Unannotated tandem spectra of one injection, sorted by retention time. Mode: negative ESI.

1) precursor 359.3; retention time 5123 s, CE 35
343.4|9%
341.3|100%
340.3|8%

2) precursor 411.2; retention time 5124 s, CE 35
397.4|11%
395.1|64%
394.2|25%
393.2|100%
392.4|63%
375.2|23%
373.5|12%
368.0|13%
367.2|67%
357.4|47%
343.1|12%
339.3|58%
337.5|22%
331.5|13%
325.4|16%
314.0|11%
297.3|11%
293.5|7%
278.6|9%
239.2|9%
227.0|10%
201.8|7%

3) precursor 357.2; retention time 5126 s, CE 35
341.4|10%
339.3|100%
323.3|12%
299.3|4%
285.2|6%
229.2|3%

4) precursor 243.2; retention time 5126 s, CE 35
228.2|5%
227.1|32%
226.0|100%
225.2|92%
215.3|4%
211.1|9%
206.9|4%
202.8|8%
200.9|7%
199.1|36%
197.3|50%
189.3|4%
181.2|39%
175.1|4%
173.0|12%
169.2|22%
165.0|9%
163.0|5%
130.0|5%
126.9|5%
92.9|10%
86.9|4%

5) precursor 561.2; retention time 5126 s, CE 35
543.4|43%
526.5|9%
525.2|7%
524.3|7%
519.4|8%
515.2|100%
507.3|9%
501.6|7%
500.9|13%
493.2|12%
487.2|9%
465.3|11%
454.6|11%
447.2|10%
446.6|10%
443.9|14%
401.1|8%
377.2|7%
349.0|7%
317.2|9%
260.7|7%
215.0|7%

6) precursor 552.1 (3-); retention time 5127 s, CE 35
537.4|9%
534.3|30%
533.6|32%
533.0|15%
524.0|5%
516.3|40%
514.9|6%
514.3|7%
508.4|7%
507.3|30%
506.2|29%
480.7|7%
479.3|9%
471.4|6%
456.3|100%
455.1|20%
300.2|14%
268.0|6%
221.9|78%
219.9|9%
203.7|15%
201.7|9%

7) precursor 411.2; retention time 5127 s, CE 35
401.4|16%
395.1|59%
394.0|22%
393.0|100%
391.5|42%
390.5|7%
377.0|14%
375.2|16%
368.2|17%
367.5|15%
366.9|18%
365.3|22%
357.3|36%
352.9|11%
351.3|9%
349.0|27%
341.4|8%
339.3|96%
337.2|8%
325.5|9%
321.1|8%
265.3|7%

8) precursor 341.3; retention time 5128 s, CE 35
325.3|23%
324.2|3%
323.3|100%
305.2|5%
297.3|16%
295.1|3%

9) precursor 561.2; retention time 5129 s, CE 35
561.1|13%
557.4|9%
552.4|62%
551.5|10%
544.2|14%
543.3|100%
540.1|10%
524.3|38%
520.1|16%
515.3|88%
508.2|10%
507.3|32%
503.9|9%
499.2|14%
488.9|12%
455.0|33%
447.4|14%
446.1|13%
419.2|22%
411.1|27%
297.6|9%
293.0|9%

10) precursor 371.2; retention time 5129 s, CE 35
355.3|10%
353.4|100%
352.7|27%
339.3|7%
335.3|5%
327.1|21%
325.2|11%
309.2|4%
277.4|8%
259.2|5%
257.0|5%
241.1|4%

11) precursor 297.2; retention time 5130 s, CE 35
282.2|7%
281.2|4%
279.2|47%
269.1|5%
262.0|21%
253.3|100%
251.1|8%
225.3|7%
182.9|6%

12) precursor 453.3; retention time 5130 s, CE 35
439.2|4%
435.4|9%
434.7|8%
407.4|100%
200.8|6%

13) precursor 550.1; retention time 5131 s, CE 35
547.1|3%
532.3|15%
531.6|28%
514.9|3%
514.2|32%
513.4|5%
505.3|7%
504.4|6%
470.3|5%
454.2|100%
242.9|3%
219.9|83%
201.9|12%
166.8|3%

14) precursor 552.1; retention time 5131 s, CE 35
538.0|5%
536.7|4%
535.0|4%
534.3|7%
533.4|23%
516.6|13%
515.9|22%
514.4|9%
508.3|12%
507.2|13%
505.9|5%
466.1|3%
456.3|100%
455.3|22%
454.4|10%
338.3|4%
299.2|4%
221.9|56%
220.8|4%
219.9|20%
204.0|12%
202.0|4%

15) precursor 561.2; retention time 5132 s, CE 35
559.2|7%
552.6|9%
545.9|31%
543.9|7%
543.1|34%
542.0|9%
532.2|16%
515.8|8%
515.1|100%
506.8|18%
501.3|22%
496.0|7%
493.1|7%
489.2|6%
481.7|6%
476.8|12%
474.1|11%
454.2|12%
415.0|7%
370.2|13%
285.1|6%
258.3|9%

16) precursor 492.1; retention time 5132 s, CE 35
477.2|7%
474.1|11%
473.3|11%
456.1|100%
454.3|27%
448.4|8%
446.6|9%
445.6|14%
430.5|7%
283.1|4%
277.8|3%

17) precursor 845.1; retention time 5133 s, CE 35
829.9|5%
827.2|17%
821.7|22%
815.1|10%
809.3|7%
808.3|31%
806.3|17%
798.9|6%
777.0|6%
773.1|8%
766.7|13%
760.6|8%
759.4|12%
748.6|72%
708.9|7%
679.0|7%
516.2|6%
514.4|100%
511.3|8%
496.3|23%
484.5|7%
429.1|6%

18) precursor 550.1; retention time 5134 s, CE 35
541.5|7%
540.6|6%
532.6|12%
531.7|16%
514.4|26%
513.7|12%
512.1|5%
505.9|11%
503.8|6%
494.6|4%
483.3|3%
454.2|100%
395.4|6%
219.9|67%
201.8|18%
199.5|3%

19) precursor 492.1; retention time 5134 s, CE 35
477.2|4%
475.5|6%
474.4|11%
473.6|18%
456.2|100%
455.3|16%
454.3|31%
453.6|7%
449.5|3%
447.4|4%
446.3|9%
445.4|14%
443.6|3%

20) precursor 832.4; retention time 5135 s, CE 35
814.6|55%
813.7|100%
796.3|60%
794.5|23%
788.2|24%
786.8|88%
771.7|51%
739.9|29%
697.2|24%
632.0|49%
605.9|22%
603.9|57%
575.2|18%
570.3|12%
565.2|10%
560.9|11%
527.5|11%
500.3|24%
472.2|19%
456.6|50%
454.6|12%
401.1|12%

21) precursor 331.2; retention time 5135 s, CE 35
317.2|3%
314.6|4%
313.4|100%
312.8|34%
297.4|4%
295.3|13%
289.4|5%
287.0|12%
285.2|13%
261.3|4%
251.4|11%
211.1|4%

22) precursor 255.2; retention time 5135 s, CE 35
238.1|4%
237.1|100%
212.0|3%
211.1|92%
195.1|3%
193.1|4%
183.0|8%
171.2|4%
96.8|6%

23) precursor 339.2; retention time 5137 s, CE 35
323.4|23%
322.0|5%
321.3|100%
295.4|5%
183.0|4%

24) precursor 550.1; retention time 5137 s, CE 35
532.1|18%
521.3|4%
515.0|7%
514.3|21%
511.9|10%
505.6|5%
504.4|13%
503.7|3%
477.3|4%
454.3|100%
452.1|5%
413.9|3%
219.9|51%
201.8|22%

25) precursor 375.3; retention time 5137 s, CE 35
366.0|15%
359.2|4%
358.2|3%
357.3|100%
345.4|4%
343.4|15%
342.3|3%
331.2|7%
329.2|11%
302.1|3%
295.5|7%
287.1|6%
280.4|4%
224.9|4%

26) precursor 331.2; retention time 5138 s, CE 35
313.3|100%
312.6|4%
295.4|9%
286.8|3%
285.2|4%
275.3|6%
273.1|3%
268.2|4%
267.4|10%
253.3|4%
251.4|7%

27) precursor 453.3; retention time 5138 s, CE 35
439.4|4%
435.9|6%
435.0|6%
409.4|5%
407.4|100%
200.9|5%

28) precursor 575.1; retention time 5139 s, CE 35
531.2|100%
529.2|5%
519.2|6%
501.2|19%
487.1|3%

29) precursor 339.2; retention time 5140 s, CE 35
323.3|16%
321.3|100%
295.0|11%
183.0|8%

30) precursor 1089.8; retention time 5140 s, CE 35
1066.0|16%
1043.9|100%
1043.0|41%
963.9|10%
954.4|5%
942.9|4%
771.3|7%
759.4|13%
758.4|9%
741.8|25%
741.0|5%
728.8|5%
712.9|5%
443.3|8%
410.3|10%

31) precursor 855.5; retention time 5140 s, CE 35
851.7|6%
840.6|9%
837.4|69%
832.5|36%
828.1|7%
816.6|12%
812.7|6%
811.9|6%
809.6|100%
808.8|37%
808.0|15%
801.4|5%
787.1|7%
775.4|14%
759.6|9%
555.3|8%
525.1|12%
519.6|5%
518.0|5%
479.3|7%
428.4|9%
410.4|10%

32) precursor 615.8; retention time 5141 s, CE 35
606.1|34%
598.3|33%
597.4|100%
587.1|11%
580.3|14%
575.9|50%
570.9|62%
569.7|39%
569.0|49%
564.6|17%
555.1|14%
540.3|20%
530.2|30%
525.1|20%
511.7|13%
501.7|37%
472.0|16%
446.4|15%
432.8|12%
406.7|24%
389.7|17%
302.9|17%

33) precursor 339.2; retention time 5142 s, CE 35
323.3|18%
322.0|5%
321.3|100%
295.4|6%
183.0|4%

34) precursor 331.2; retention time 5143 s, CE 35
313.3|100%
312.4|4%
295.1|5%
287.1|8%
285.2|5%
273.0|4%
269.3|11%
267.8|10%
251.4|4%
235.2|4%

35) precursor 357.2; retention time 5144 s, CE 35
343.3|7%
342.2|4%
341.2|100%

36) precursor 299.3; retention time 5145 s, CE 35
284.3|7%
283.1|65%
281.2|100%
271.2|4%
263.9|23%
263.0|15%
261.9|16%
255.4|30%
254.5|10%
253.4|31%
241.5|7%
237.2|38%
211.2|4%
199.0|4%
172.8|3%
171.1|14%
139.1|4%
130.2|5%
93.0|3%

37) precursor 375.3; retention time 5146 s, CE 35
359.1|8%
358.1|12%
357.2|100%
343.3|9%
339.1|4%
332.1|4%
331.3|9%
327.5|3%
305.1|11%
271.0|4%

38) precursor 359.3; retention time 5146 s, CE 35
343.2|10%
342.3|4%
341.3|100%
340.5|10%

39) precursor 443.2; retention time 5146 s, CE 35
439.3|11%
426.1|11%
425.3|43%
423.3|12%
415.2|13%
407.2|29%
401.6|8%
400.9|11%
399.3|100%
397.7|38%
397.1|48%
389.4|23%
387.5|63%
381.3|10%
380.0|9%
371.1|23%
355.3|15%
353.3|17%
337.4|12%
257.4|12%
253.5|16%
151.4|9%

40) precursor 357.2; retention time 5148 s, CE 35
341.3|16%
339.3|100%
323.4|11%
313.2|6%
299.4|5%
285.2|6%
229.0|3%
215.2|3%
201.1|3%

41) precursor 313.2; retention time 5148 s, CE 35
297.1|18%
295.2|100%
269.4|17%
268.6|4%
267.3|8%
253.4|8%
251.3|26%
249.3|4%
239.2|5%
223.0|27%
199.3|11%
197.3|27%
184.9|3%
183.1|10%

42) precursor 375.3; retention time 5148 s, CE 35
361.4|10%
359.2|8%
357.3|100%
355.6|8%
343.4|28%
341.4|5%
332.3|5%
330.9|10%
329.7|7%
323.4|5%
315.4|5%
301.0|7%
289.2|4%
284.0|4%
283.2|5%
271.0|4%
228.9|4%
199.1|5%
156.9|6%

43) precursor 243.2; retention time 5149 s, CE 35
227.1|30%
225.8|100%
225.2|89%
215.1|3%
207.0|15%
202.7|11%
199.2|51%
197.3|37%
183.0|21%
181.2|18%
175.1|3%
149.0|4%
145.0|3%
144.0|3%
139.0|3%
129.9|7%
126.8|3%
92.7|8%
87.0|5%
77.0|6%

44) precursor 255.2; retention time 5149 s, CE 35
239.1|4%
237.2|100%
225.2|3%
219.0|5%
211.3|77%
195.1|5%
193.2|8%
183.1|9%
170.9|4%
97.0|5%

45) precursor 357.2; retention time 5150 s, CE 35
341.3|16%
339.3|100%
323.3|8%
313.2|3%
229.2|3%
215.1|5%

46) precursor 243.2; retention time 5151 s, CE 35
227.0|4%
225.8|46%
225.1|100%
223.2|4%
215.4|5%
210.9|3%
207.1|13%
201.1|4%
199.1|23%
197.2|73%
183.2|18%
180.9|10%
175.2|6%
170.2|4%
162.9|3%
153.0|3%
117.1|4%
92.8|5%
77.1|4%

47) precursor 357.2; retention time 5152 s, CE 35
343.3|5%
342.6|3%
341.4|100%
340.2|7%

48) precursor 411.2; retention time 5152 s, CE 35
395.2|73%
394.2|18%
393.4|100%
392.5|65%
390.3|46%
384.4|20%
367.1|77%
365.2|21%
363.5|14%
357.4|75%
349.2|27%
343.1|20%
341.3|62%
339.8|23%
339.1|70%
337.6|14%
335.3|19%
299.1|14%
297.3|16%
281.1|18%
242.8|20%
198.8|19%

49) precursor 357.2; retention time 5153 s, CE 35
341.3|10%
339.3|100%
323.3|10%
315.3|3%
285.2|4%
271.2|4%
263.3|3%
257.1|3%

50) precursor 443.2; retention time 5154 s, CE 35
426.4|15%
425.8|18%
425.2|100%
424.4|22%
407.2|38%
400.3|12%
399.3|48%
397.2|53%
389.4|47%
387.4|69%
383.4|20%
382.2|26%
374.9|12%
371.7|16%
369.2|22%
353.5|58%
352.8|15%
339.3|18%
307.1|11%
285.2|21%
277.4|15%
179.1|13%

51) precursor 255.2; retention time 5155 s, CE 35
239.1|7%
238.1|7%
237.1|100%
225.2|4%
211.2|61%
209.3|7%
195.0|5%
193.1|6%
183.2|6%
92.9|3%

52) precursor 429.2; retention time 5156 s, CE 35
412.1|29%
411.5|72%
410.7|23%
408.7|19%
395.4|12%
393.6|12%
385.4|24%
383.4|17%
374.0|10%
368.7|15%
367.3|33%
357.2|41%
343.4|13%
341.4|68%
339.3|100%
325.2|12%
321.2|10%
279.0|16%
262.9|16%
182.8|14%
158.9|19%
146.8|11%

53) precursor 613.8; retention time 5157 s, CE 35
605.1|55%
598.3|20%
596.3|53%
595.4|100%
577.6|53%
572.2|20%
568.6|43%
567.2|69%
563.8|18%
561.4|71%
556.1|57%
546.1|26%
540.4|27%
526.0|55%
517.5|87%
481.3|22%
399.7|28%
359.9|66%
359.0|51%
352.9|24%
295.4|42%
281.9|55%

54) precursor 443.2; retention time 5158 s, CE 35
439.3|11%
425.6|10%
424.8|51%
407.3|34%
400.2|12%
399.2|24%
398.5|19%
397.1|29%
396.2|23%
390.7|12%
389.4|21%
387.4|100%
376.0|12%
353.3|64%
335.4|15%
330.5|15%
327.3|15%
311.1|12%
277.6|12%
269.2|11%
253.1|13%
209.5|10%

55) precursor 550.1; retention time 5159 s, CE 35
541.2|5%
532.2|11%
531.5|17%
514.2|47%
506.3|8%
504.2|22%
454.2|100%
391.5|5%
340.3|6%
251.8|5%
219.9|78%
201.8|20%

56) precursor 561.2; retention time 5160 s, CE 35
551.7|12%
543.7|30%
542.9|50%
538.5|11%
537.1|12%
524.4|8%
519.1|13%
517.0|28%
515.3|100%
514.2|52%
501.4|7%
500.7|6%
498.1|9%
487.6|9%
464.3|10%
455.5|11%
429.5|6%
425.3|8%
418.5|16%
403.2|12%
385.3|6%
343.5|5%

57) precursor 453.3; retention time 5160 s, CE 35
439.6|4%
436.1|4%
435.1|17%
407.4|100%
201.0|4%

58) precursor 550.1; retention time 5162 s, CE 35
532.7|4%
532.0|9%
531.1|6%
527.3|13%
514.2|27%
506.7|3%
505.1|9%
504.0|10%
463.5|4%
454.3|100%
453.7|4%
219.9|64%
217.9|4%
201.8|18%

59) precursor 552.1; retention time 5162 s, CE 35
544.6|5%
534.2|17%
533.5|6%
516.3|8%
515.6|9%
514.0|9%
508.0|18%
506.5|26%
480.0|8%
477.5|4%
472.4|6%
456.3|100%
455.0|23%
387.1|4%
368.4|4%
279.7|3%
275.3|4%
222.0|47%
221.1|6%
219.9|13%
203.8|10%
201.7|6%

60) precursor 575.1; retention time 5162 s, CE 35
566.2|31%
558.2|24%
557.3|58%
556.3|60%
555.0|28%
538.3|35%
531.2|100%
529.0|51%
528.1|21%
520.5|22%
519.4|20%
512.3|21%
507.2|19%
506.5|28%
501.0|26%
499.3|36%
496.1|18%
479.4|32%
478.4|57%
362.1|15%
299.3|84%
226.0|20%

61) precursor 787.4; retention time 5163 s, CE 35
777.0|6%
771.9|5%
769.1|24%
760.9|7%
751.7|12%
750.5|10%
742.9|19%
741.0|20%
713.1|5%
711.5|6%
699.3|18%
688.0|9%
618.7|7%
548.4|6%
543.3|9%
457.3|34%
456.3|100%
455.3|7%
454.5|9%
442.5|8%
441.8|5%
283.5|6%

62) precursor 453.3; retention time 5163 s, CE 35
435.1|18%
407.4|100%

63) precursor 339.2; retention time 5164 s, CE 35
323.4|20%
321.3|100%
295.2|9%
271.2|5%
183.0|6%

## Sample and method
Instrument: LTQ-FT (Thermo Fisher Scientific)
This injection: a blank or control run
Data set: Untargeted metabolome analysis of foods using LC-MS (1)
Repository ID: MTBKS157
